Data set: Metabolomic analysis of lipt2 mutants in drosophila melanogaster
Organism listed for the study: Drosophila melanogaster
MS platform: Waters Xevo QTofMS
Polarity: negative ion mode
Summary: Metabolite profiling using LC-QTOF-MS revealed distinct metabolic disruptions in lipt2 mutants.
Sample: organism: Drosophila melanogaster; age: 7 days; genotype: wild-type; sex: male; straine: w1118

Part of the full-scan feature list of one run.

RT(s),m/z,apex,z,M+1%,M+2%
644,224.980,7.1e0,-,-,-
644,85.032,2.0e0,-,-,-
645,156.103,6.1e0,-,-,-
645,128.003,6.1e0,-,-,-
646,61.019,3.0e0,-,-,-
647,116.971,2.4e1,-,-,-
647,181.071,2.3e1,-,-,-
647,163.060,2.0e0,-,-,-
647,96.961,6.1e0,-,-,-
647,128.067,2.0e0,-,-,-
650,116.975,1.8e1,-,-,-
650,99.045,8.1e0,-,-,-
651,202.096,1.3e1,-,-,-
652,110.899,2.4e1,-,-,-
652,218.137,4.1e0,-,-,-
652,105.023,3.0e0,-,-,-
652,134.942,1.6e1,-,-,-
653,125.045,8.1e0,-,-,-
653,111.025,3.0e0,-,-,-
654,102.960,1.3e1,-,-,-
654,111.082,8.1e0,-,-,-
655,92.928,1.1e1,-,-,-
655,60.018,8.1e0,-,-,-
656,87.044,1.1e1,-,-,-
656,116.970,2.3e1,-,-,-
656,142.018,2.1e1,-,-,-
656,143.974,8.1e0,-,-,-
656,202.992,8.1e0,-,-,-
657,268.122,1.5e1,-,-,-
658,85.030,7.7e0,-,-,-
658,240.954,4.6e0,-,-,-
659,87.008,9.5e0,-,-,-
659,116.926,7.1e0,-,-,-
659,119.033,3.2e1,-,-,-
659,92.931,7.5e0,-,-,-
660,112.896,7.1e0,-,-,-
661,100.935,2.3e1,1,13,-
661,60.019,8.1e0,-,-,-
661,228.123,1.7e1,-,-,-
661,202.989,1.3e1,-,-,-
661,219.048,6.4e0,-,-,-
661,157.195,3.0e0,-,-,-
661,558.883,3.0e0,-,-,-
662,200.097,1.4e1,-,-,-
663,144.976,1.3e1,-,-,-
663,336.958,4.1e0,-,-,-
663,160.938,6.1e0,-,-,-
663,143.365,2.0e0,-,-,-
663,104.025,2.0e0,-,-,-
664,137.036,6.1e0,-,-,-
666,172.097,1.2e1,-,-,-
666,173.081,7.1e0,-,-,-
666,157.994,2.7e1,-,-,-
666,202.097,1.0e1,-,-,-
666,131.949,5.1e0,-,-,-
668,217.004,2.8e1,-,-,-
668,400.229,5.1e0,-,-,-
668,60.015,5.1e0,-,-,-
668,338.926,4.1e0,-,-,-
668,73.032,3.0e0,-,-,-
668,116.973,2.9e1,-,-,-
668,282.133,2.6e1,-,-,-
668,117.016,5.1e0,-,-,-
668,161.085,4.1e0,-,-,-
669,91.005,3.0e0,-,-,-
670,217.052,2.3e1,-,-,-
670,113.059,4.1e0,-,-,-
670,74.940,1.1e1,-,-,-
672,197.811,2.7e1,-,-,-
672,169.049,1.3e1,-,-,-
672,191.091,1.0e1,-,-,-
672,114.054,5.1e0,-,-,-
672,296.122,2.0e0,-,-,-
673,112.985,3.1e1,-,-,-
673,143.034,1.8e1,-,-,-
673,99.049,6.1e0,-,-,-
673,73.033,3.0e0,-,-,-
673,144.064,2.6e1,-,-,-
673,199.802,1.6e1,-,-,-
673,129.018,7.9e0,-,-,-
674,182.990,5.1e0,-,-,-
675,116.930,7.1e0,-,-,-
675,336.973,4.1e0,-,-,-
675,217.048,2.5e1,-,-,-
675,134.895,1.5e1,-,-,-
675,187.054,9.9e0,-,-,-
675,186.072,5.1e0,-,-,-
676,96.964,7.1e0,-,-,-
676,94.925,7.1e0,-,-,-
676,161.083,5.1e0,-,-,-
677,154.080,1.0e1,-,-,-
677,282.132,9.1e0,-,-,-
677,161.012,3.0e0,-,-,-
678,219.049,1.5e1,-,-,-
678,171.065,1.9e1,-,-,-
678,165.021,1.3e1,-,-,-
678,143.981,5.2e0,-,-,-
678,426.014,5.1e0,-,-,-
678,142.092,4.1e0,-,-,-
680,102.959,1.5e1,-,-,-
680,238.992,1.0e1,-,-,-
680,117.020,9.1e0,-,-,-
680,74.943,7.9e0,-,-,-
680,91.009,3.0e0,-,-,-
680,108.903,2.5e1,-,-,-
680,121.029,7.1e0,-,-,-
680,98.935,3.0e0,-,-,-
681,169.051,1.0e1,-,-,-
681,254.964,7.1e0,-,-,-
681,159.812,4.1e0,-,-,-
681,155.002,3.0e0,-,-,-
682,118.933,1.9e1,-,-,-
682,115.036,4.1e0,-,-,-
682,101.023,4.1e0,-,-,-
682,142.021,1.9e1,-,-,-
682,87.046,1.3e1,-,-,-
683,118.930,2.5e1,-,-,-
683,134.943,1.4e1,-,-,-
683,92.932,1.3e1,-,-,-
683,160.930,6.1e0,-,-,-
683,320.988,5.1e0,-,-,-
683,162.842,4.1e0,-,-,-
684,110.901,2.0e1,-,-,-
684,120.931,9.1e0,-,-,-
684,118.970,9.1e0,-,-,-
684,119.032,2.2e1,-,-,-
684,137.027,1.6e1,-,-,-
684,134.889,1.1e1,-,-,-
684,85.034,3.5e0,-,-,-
685,199.804,2.4e1,-,-,-
685,217.004,2.0e1,-,-,-
685,153.875,4.1e0,-,-,-
686,157.993,2.9e1,-,-,-
686,89.022,2.2e1,-,-,-
686,156.075,1.0e1,-,-,-
686,255.827,8.1e0,-,-,-
687,158.087,2.9e1,-,-,-
687,165.017,1.3e1,-,-,-
687,191.093,1.1e1,-,-,-
687,87.010,1.0e1,-,-,-
687,219.048,1.0e1,-,-,-
687,112.898,6.1e0,-,-,-
687,159.147,3.0e0,-,-,-
687,99.045,1.4e1,-,-,-
687,102.955,1.3e1,-,-,-
687,257.813,1.0e1,-,-,-
688,169.055,1.6e1,-,-,-
688,179.841,3.0e0,-,-,-
688,103.006,2.0e0,-,-,-
688,160.504,2.0e0,-,-,-
689,744.094,2.6e1,-,-,-
689,161.083,9.2e0,-,-,-
689,224.988,3.0e0,-,-,-
689,558.895,1.6e1,-,-,-
689,139.071,1.1e1,-,-,-
690,200.097,2.4e1,-,-,-
690,202.094,1.9e1,-,-,-
690,111.084,1.2e1,-,-,-
690,129.093,6.1e0,-,-,-
690,426.039,5.1e0,-,-,-
690,80.979,4.1e0,-,-,-
691,134.893,1.9e1,-,-,-
691,579.920,7.1e0,-,-,-
691,147.062,4.1e0,-,-,-
691,201.807,1.3e1,-,-,-
691,196.101,5.1e0,-,-,-
691,532.933,3.0e0,-,-,-
692,74.940,9.1e0,-,-,-
692,160.842,4.1e0,-,-,-
692,179.841,3.0e0,-,-,-
692,211.088,2.0e0,-,-,-
693,117.021,7.1e0,-,-,-
693,240.129,7.1e0,-,-,-
694,136.894,8.7e0,-,-,-
694,94.927,9.1e0,-,-,-
694,134.945,8.9e0,-,-,-
694,191.018,5.1e0,-,-,-
695,139.071,2.0e0,-,-,-
695,115.078,2.0e0,-,-,-
696,181.072,3.2e1,-,-,-
696,280.133,1.8e1,-,-,-
696,127.080,5.9e0,-,-,-
696,158.303,5.1e0,-,-,-
696,61.018,4.1e0,-,-,-
696,336.980,4.1e0,-,-,-
696,205.842,3.0e0,-,-,-
696,179.034,7.1e0,-,-,-
696,101.934,4.1e0,-,-,-
697,134.943,1.6e1,-,-,-
698,165.020,1.5e1,-,-,-
698,137.034,6.7e0,-,-,-
699,217.047,2.6e1,-,-,-
699,89.026,2.1e1,-,-,-
699,184.066,9.1e0,-,-,-
699,128.003,4.1e0,-,-,-
699,209.006,4.1e0,-,-,-
700,110.901,1.5e1,-,-,-
700,74.940,9.1e0,-,-,-
701,145.088,1.0e1,-,-,-
701,181.008,2.0e0,-,-,-
